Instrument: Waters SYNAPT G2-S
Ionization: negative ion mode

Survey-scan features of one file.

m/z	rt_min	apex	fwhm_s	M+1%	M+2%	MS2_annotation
278.067	1.93	1.8e5	12	-	-
377.139	1.93	7.6e4	21	16	-
137.024	1.93	3.2e4	16	-	-
148.040	1.93	3.0e4	20	-	-
357.077	1.93	2.8e4	12	18	-
279.096	1.93	1.9e4	16	-	-
230.011	1.93	1.6e4	24	-	-
232.974	1.93	1.4e4	16	-	-
249.005	1.93	9.0e3	12	-	-
183.029	1.93	7.9e3	21	-	-
153.018	1.93	6.0e3	16	-	-
161.044	1.93	5.4e3	12	-	-
354.078	1.93	4.7e3	20	-	-
131.035	1.93	4.6e3	20	-	-
366.078	1.93	4.2e3	16	-	-
387.087	1.93	3.7e3	21	-	-
231.085	1.93	2.8e3	29	-	-
391.118	1.93	2.7e3	34	-	-
341.142	1.93	2.0e3	24	-	-
324.068	1.99	4.3e5	12	-	-
246.990	1.99	3.0e5	17	-	-	C8H7O7S-
167.034	1.99	8.6e4	17	-	-
343.062	1.99	8.3e4	12	14	-
218.995	1.99	7.9e4	29	-	-	C7H7O6S-
175.024	1.99	2.4e4	61	7	-
227.102	1.99	2.2e4	12	-	-
193.034	1.99	1.8e4	17	-	-
152.011	1.99	1.6e4	24	-	-
160.040	1.99	1.1e4	21	-	-
417.169	1.99	9.8e3	21	-	-
282.986	1.99	6.6e3	12	-	-
145.061	1.99	4.9e3	25	-	-
124.016	1.99	4.4e3	25	-	-
108.021	1.99	4.0e3	29	-	-
373.108	1.99	3.3e3	17	-	-
277.035	1.99	2.6e3	12	-	-
401.103	1.99	2.5e3	21	-	-
147.032	1.99	2.5e3	20	-	-
419.149	1.99	1.9e3	49	-	-
204.980	2.05	8.0e5	12	-	-	C6H5O6S-
375.124	2.05	5.3e5	16	14	-
361.145	2.05	3.2e5	12	14	-
194.044	2.05	2.3e5	12	-	-
261.005	2.05	2.1e5	16	8	4
125.024	2.05	8.7e4	12	-	-
284.122	2.05	3.2e4	12	-	-
230.995	2.05	2.9e4	21	-	-
363.159	2.05	2.5e4	24	-	-
258.989	2.05	2.5e4	25	-	-
426.097	2.05	2.3e4	21	-	-
267.095	2.05	1.8e4	21	-	-
341.081	2.05	1.3e4	25	-	-
181.049	2.05	1.2e4	16	-	-
415.118	2.05	8.8e3	16	-	-
123.008	2.05	8.6e3	42	-	-
162.022	2.05	5.4e3	29	-	-
292.082	2.05	5.4e3	25	-	-
288.052	2.05	5.2e3	24	-	-
393.132	2.05	3.7e3	24	-	-
431.147	2.05	2.1e3	17	-	-
429.097	2.05	2.0e3	17	-	-
417.133	2.05	1.9e3	29	-	-
188.985	2.13	1.1e6	25	-	-	C6H5O5S-
109.029	2.13	1.5e5	21	-	-
305.029	2.13	8.9e4	17	-	-
303.014	2.13	8.2e4	29	-	-
121.029	2.13	3.9e4	21	-	-
144.045	2.13	3.7e4	25	-	-
285.142	2.13	1.8e4	17	-	-
415.154	2.13	1.4e4	17	18	-
137.060	2.13	1.2e4	17	-	-
347.093	2.13	1.1e4	25	-	-
151.039	2.13	6.9e3	21	-	-
225.075	2.13	5.0e3	29	-	-
393.073	2.13	4.8e3	21	-	-
387.123	2.13	4.7e3	17	-	-
157.050	2.13	4.3e3	21	-	-
261.041	2.13	3.9e3	17	-	-
304.082	2.13	3.8e3	17	-	-
179.033	2.19	5.9e3	24	-	-
293.120	2.19	5.6e3	17	-	-
158.081	2.19	4.5e3	21	-	-
149.060	2.19	3.8e3	34	-	-
307.118	2.19	3.7e3	20	-	-
252.085	2.19	3.3e3	54	-	-
135.044	2.19	3.3e3	25	-	-
289.036	2.19	3.1e3	33	-	-
169.086	2.19	2.3e3	54	-	-
245.010	2.27	3.6e5	17	-	-
203.000	2.27	1.5e5	17	7	3	C7H7O5S-
369.077	2.27	8.1e4	25	-	-
405.206	2.27	3.2e4	20	18	-
113.024	2.27	2.5e4	24	-	-
345.151	2.27	2.1e4	20	18	-
359.129	2.27	1.5e4	41	-	-
123.045	2.27	1.0e4	12	-	-
255.086	2.27	8.8e3	29	-	-
215.090	2.27	6.0e3	17	-	-
229.015	2.27	5.5e3	17	-	-
153.019	2.27	3.8e3	24	-	-
399.122	2.27	3.2e3	42	-	-
181.086	2.27	3.0e3	34	-	-
261.131	2.27	3.0e3	17	-	-
429.129	2.27	3.0e3	25	-	-
439.117	2.27	2.2e3	29	-	-
212.002	2.33	6.8e6	17	-	-
275.020	2.33	1.9e5	17	-	-
218.995	2.33	3.6e4	17	-	-
371.093	2.33	2.5e4	37	23	-
242.994	2.33	2.2e4	24	-	-
161.023	2.33	2.6e3	20	-	-
178.050	2.41	2.5e6	16	-	-	C9H8NO3-
263.101	2.41	9.8e5	12	-	-	Phenylacetylglutamine, C13H16N2O4 [M-H]-
145.062	2.41	2.5e5	12	-	-
383.039	2.41	1.9e5	12	-	-
233.011	2.41	1.1e5	20	-	-
217.106	2.41	9.2e3	16	-	-
401.139	2.41	7.0e3	25	36	-
153.055	2.41	6.5e3	24	-	-
128.035	2.41	6.3e3	16	-	-
306.098	2.41	5.5e3	34	-	-
206.080	2.41	5.0e3	37	-	-
399.088	2.41	3.8e3	29	-	-
355.098	2.41	2.6e3	37	-	-
320.114	2.41	2.2e3	69	-	-
287.020	2.47	9.1e5	25	9	-
241.117	2.47	1.4e5	17	-	-
357.114	2.47	3.8e4	17	17	-
373.109	2.47	3.5e4	20	18	-
401.176	2.47	2.3e4	25	20	-
335.131	2.47	1.7e4	20	-	-
399.160	2.47	1.4e4	24	19	-
367.099	2.47	1.2e4	16	-	-
395.090	2.47	7.8e3	12	-	-
379.155	2.47	7.1e3	17	-	-
445.200	2.47	5.6e3	46	23	-
443.185	2.47	5.4e3	34	34	-
181.050	2.47	4.2e3	17	-	-
197.081	2.47	3.8e3	20	-	-
360.133	2.47	2.7e3	53	-	-
213.075	2.47	2.7e3	32	-	-
443.152	2.47	2.5e3	12	-	-
167.035	2.47	2.4e3	25	-	-
250.070	2.53	2.8e4	17	-	-
371.130	2.53	2.1e4	17	-	-
195.065	2.53	2.1e4	20	-	-
259.117	2.53	9.4e3	20	-	-
305.103	2.53	5.9e3	24	-	-
215.128	2.53	2.9e3	16	-	-
131.036	2.53	2.6e3	20	-	-
281.098	2.53	2.4e3	16	-	-
405.170	2.53	2.2e3	50	-	-
318.098	2.53	2.1e3	20	-	-
193.034	2.61	2.3e4	17	-	-
368.076	2.61	1.2e4	37	-	-
215.091	2.61	1.0e4	17	-	-
455.147	2.61	8.2e3	13	-	-
393.170	2.61	3.1e3	17	-	-
237.073	2.61	2.6e3	12	-	-
431.221	2.61	1.9e3	37	-	-
387.161	2.67	1.5e5	25	-	-
201.112	2.67	6.1e4	17	-	-	C10H17O4-
343.135	2.67	2.5e4	17	18	-
341.120	2.67	2.2e4	20	17	-
199.096	2.67	9.1e3	24	13	-
347.130	2.67	6.6e3	32	-	-
164.071	2.67	4.8e3	37	-	-
225.112	2.67	4.2e3	17	-	-
348.136	2.67	3.9e3	25	-	-
335.149	2.67	2.8e3	22	-	-
345.151	2.75	3.3e5	17	14	-
203.001	2.75	2.7e5	17	-	-
331.118	2.75	1.6e5	13	-	-
373.110	2.75	7.0e4	17	-	-
350.083	2.75	6.2e4	20	-	-
217.107	2.75	5.3e4	20	-	-
157.086	2.75	1.4e4	24	-	-
413.137	2.75	1.2e4	20	-	-
403.155	2.75	1.0e4	32	-	-
349.146	2.75	8.7e3	17	21	-
333.116	2.75	8.3e3	17	-	-
419.185	2.75	6.6e3	46	-	-
308.114	2.75	4.7e3	17	-	-
421.165	2.75	4.4e3	45	-	-
387.124	2.75	4.2e3	29	-	-
507.200	2.75	3.9e3	20	-	-
363.125	2.75	2.6e3	32	-	-
307.136	2.75	2.1e3	25	-	-
448.220	2.75	1.9e3	58	-	-
107.050	2.81	5.0e5	12	-	-
187.097	2.81	7.3e4	12	-	-
187.007	2.89	6.0e6	12	-	-	C7H7O4S-
427.190	2.89	6.4e4	15	19	-
173.081	2.89	7.6e3	25	-	-
195.064	2.95	5.9e3	12	-	-
397.144	2.95	4.4e3	25	25	-
557.050	3.01	1.6e4	12	27	-
401.175	3.01	1.5e4	20	-	-
478.163	3.01	5.4e3	20	30	-
227.127	3.01	4.3e3	20	-	-
465.190	3.01	3.2e3	29	-	-
405.115	3.01	3.1e3	32	-	-
183.101	3.01	2.9e3	20	-	-
427.115	3.01	2.2e3	24	-	-
429.169	3.01	2.0e3	44	-	-
255.133	3.09	7.9e4	12	-	-
403.191	3.09	6.5e4	17	18	-
145.062	3.09	2.2e4	17	-	-
401.138	3.09	2.0e4	17	14	-
447.216	3.09	1.9e4	17	18	-
343.135	3.09	1.1e4	17	-	-
347.166	3.09	5.2e3	21	-	-
331.119	3.09	4.2e3	17	-	-
445.201	3.09	4.1e3	20	-	-
287.147	3.09	3.0e3	25	-	-
127.051	3.09	2.9e3	17	-	-
430.209	3.09	2.8e3	20	-	-
185.081	3.15	9.6e4	17	-	-
459.143	3.15	4.1e4	24	-	-
207.063	3.15	3.9e4	17	-	-
375.125	3.15	1.8e4	17	17	-
431.221	3.15	1.1e4	28	-	-
333.152	3.15	7.4e3	17	-	-
397.106	3.15	6.8e3	21	19	-
165.055	3.15	5.4e3	20	-	-
178.050	3.15	3.2e3	32	-	-
215.091	3.15	2.1e3	17	-	-
217.107	3.23	3.2e4	20	-	-	C10H17O5-
212.001	3.23	1.9e4	17	12	-
372.107	3.23	1.7e4	12	40	-
219.122	3.23	1.2e4	17	-	-
349.146	3.23	6.2e3	17	-	-
199.097	3.23	4.0e3	21	-	-
445.164	3.23	3.3e3	25	22	-
333.134	3.23	2.6e3	17	-	-
263.101	3.23	2.6e3	32	-	-
335.167	3.23	2.6e3	24	-	-
491.147	3.23	2.3e3	20	-	-
359.130	3.29	3.0e4	17	16	-
321.152	3.29	2.0e4	20	-	-
381.112	3.29	8.5e3	20	-	-
357.115	3.29	3.9e3	17	-	-
201.112	3.29	3.0e3	17	-	-
307.136	3.29	2.2e3	17	-	-
389.139	3.29	2.0e3	17	-	-
443.185	3.29	2.0e3	52	-	-
461.149	3.29	2.0e3	28	-	-
469.123	3.29	1.9e3	28	-	-
267.132	3.37	2.3e4	15	11	-
439.154	3.37	2.1e4	15	18	-
341.119	3.37	1.5e4	28	-	-
243.122	3.37	6.1e3	24	-	-
285.130	3.37	3.3e3	15	-	-
441.167	3.37	3.1e3	15	-	-
405.169	3.37	2.9e3	20	27	-
265.104	3.37	2.5e3	33	-	-
259.026	3.37	2.4e3	28	-	-
432.225	3.37	2.4e3	28	-	-
555.234	3.37	2.1e3	24	-	-
269.099	3.37	2.0e3	15	-	-
461.136	3.37	2.0e3	15	-	-
409.106	3.37	2.0e3	20	-	-
363.161	3.43	4.9e4	12	16	3
245.047	3.43	3.0e4	12	-	-	C10H13O5S-
236.091	3.43	1.6e4	20	-	-
393.059	3.43	1.2e4	28	-	-
335.149	3.43	8.7e3	12	-	-
477.169	3.43	4.9e3	12	-	-
431.146	3.43	4.8e3	17	-	-
429.130	3.43	2.4e3	40	-	-
459.143	3.48	3.8e4	15	-	-
449.195	3.48	3.0e4	15	21	-
429.205	3.48	1.7e4	15	-	-
403.154	3.48	1.5e4	24	17	-
481.125	3.48	1.2e4	20	-	-
471.178	3.48	6.5e3	15	29	-
453.169	3.48	6.1e3	15	-	-
273.041	3.48	4.9e3	20	-	-
447.179	3.48	3.9e3	15	28	-
425.135	3.48	3.6e3	20	-	-
253.104	3.48	3.4e3	32	-	-
497.191	3.48	3.0e3	41	-	-
283.115	3.48	2.8e3	15	-	-
385.144	3.48	2.6e3	28	21	-
407.186	3.48	2.4e3	15	-	-
451.114	3.48	2.0e3	15	-	-
361.146	3.56	9.5e4	12	15	-
219.063	3.56	2.5e4	17	12	-
383.128	3.56	2.4e4	17	18	-
248.094	3.56	2.3e4	25	-	-
229.016	3.56	1.3e4	33	-	-
153.092	3.56	1.1e4	17	-	-
385.181	3.56	1.0e4	28	-	-
185.081	3.56	3.1e3	17	-	-
269.137	3.56	2.2e3	20	-	-
287.048	3.56	2.1e3	20	-	-
425.176	3.62	8.0e3	17	22	-
347.167	3.62	6.9e3	17	17	-
523.194	3.62	3.0e3	25	-	-
399.123	3.62	2.6e3	20	-	-
495.176	3.62	2.4e3	28	26	-
331.118	3.62	2.1e3	21	-	-
407.059	3.62	1.9e3	17	-	-
387.197	3.70	2.4e4	17	20	-
243.122	3.70	1.7e4	17	15	-
265.104	3.70	6.3e3	17	-	-
141.092	3.70	4.8e3	20	-	-
455.183	3.70	3.4e3	21	-	-
343.136	3.76	1.0e4	17	-	-
231.122	3.76	9.4e3	12	-	-
381.113	3.76	4.4e3	28	-	-
171.102	3.76	3.1e3	20	-	-
281.031	3.76	2.5e3	28	-	-
385.164	3.84	1.2e5	20	-	-
447.216	3.84	1.1e4	15	20	-
387.162	3.84	8.8e3	15	21	-
193.034	3.84	6.8e3	24	9	-
222.973	3.84	4.4e3	20	-	-
325.089	3.84	3.5e3	15	-	-
355.099	3.84	2.0e3	25	-	-
459.143	3.90	5.5e4	17	19	4
481.125	3.90	2.1e4	17	21	-
263.088	3.90	8.1e3	32	-	-
241.106	3.90	7.9e3	17	13	-
335.131	3.90	6.4e3	17	-	-
283.116	3.90	6.0e3	17	-	-
197.117	3.90	5.8e3	17	-	-
473.122	3.90	5.7e3	24	-	-
229.143	3.90	3.3e3	17	-	-
377.140	3.90	2.6e3	32	26	-
549.109	3.90	2.4e3	41	26	-
239.127	3.90	2.1e3	20	-	-
457.127	3.96	1.2e4	12	-	-
399.160	3.96	1.1e4	15	19	-
449.196	3.96	8.7e3	15	20	-
183.102	3.96	5.8e3	20	-	-
201.021	3.96	4.7e3	15	-	-
479.109	3.96	4.7e3	20	-	-
427.115	3.96	4.2e3	17	-	-
245.137	3.96	3.7e3	20	9	-
247.153	3.96	3.7e3	33	-	-
425.138	4.04	1.3e5	13	-	-
359.129	4.04	9.5e3	20	21	-
217.016	4.04	9.1e3	13	-	-
389.212	4.04	3.2e3	17	-	-
217.143	4.04	2.8e3	25	-	-
227.127	4.04	2.2e3	17	-	-
231.031	4.09	9.0e3	23	-	-
447.085	4.17	2.9e4	12	-	-
401.175	4.17	1.2e4	17	23	-
394.090	4.17	1.2e4	23	-	-
265.105	4.17	5.6e3	17	-	-
469.161	4.17	2.2e3	23	24	-
179.070	4.17	2.2e3	32	-	-
481.235	4.23	8.6e3	20	-	-
447.180	4.23	4.2e3	17	25	-
375.160	4.23	3.1e3	40	-	-
532.139	4.23	2.7e3	17	-	-
485.158	4.31	1.4e5	12	-	-
345.151	4.31	1.2e5	15	16	-
187.096	4.31	3.7e4	12	9	-
209.078	4.31	1.5e4	12	11	-	C9H14NaO4-
396.106	4.31	1.2e4	15	18	-
413.136	4.31	1.1e4	20	-	-
125.097	4.31	6.1e3	12	-	-
387.196	4.31	2.6e3	25	-	-
277.064	4.31	2.4e3	12	-	-
427.190	4.37	7.4e3	20	22	-
370.128	4.37	7.0e3	12	-	-
433.201	4.37	3.7e3	28	-	-
443.147	4.37	2.5e3	17	-	-
321.152	4.37	1.9e3	12	-	-
507.199	4.43	2.0e4	24	-	-
373.145	4.43	4.6e3	12	-	-
153.091	4.43	3.3e3	15	-	-
411.197	4.43	2.9e3	28	-	-
243.122	4.51	7.1e3	20	-	-
449.195	4.51	6.0e3	25	-	-
385.144	4.51	5.4e3	28	-	-
455.184	4.51	5.0e3	20	-	-
385.181	4.51	4.3e3	32	19	-
183.102	4.51	3.8e3	20	-	-
269.148	4.56	1.2e6	13	12	1	C13H21N2O4-
337.134	4.56	3.3e4	13	16	-
361.146	4.56	2.5e4	21	16	-
251.138	4.56	2.3e4	13	-	-
145.061	4.56	1.9e4	17	-	-
389.139	4.56	3.3e3	28	14	-
405.119	4.56	3.1e3	17	-	-
403.192	4.56	2.8e3	25	-	-
327.105	4.56	2.0e3	21	-	-
345.151	4.64	4.5e6	17	17	2
691.305	4.64	1.2e6	20	-	-
405.170	4.64	4.8e5	13	-	-
713.285	4.64	4.5e5	20	29	-
485.158	4.64	5.3e4	13	-	-
413.136	4.64	4.7e4	17	16	-
445.073	4.64	1.5e4	28	-	-
201.022	4.64	1.4e4	21	-	-
407.176	4.64	1.4e4	25	-	-
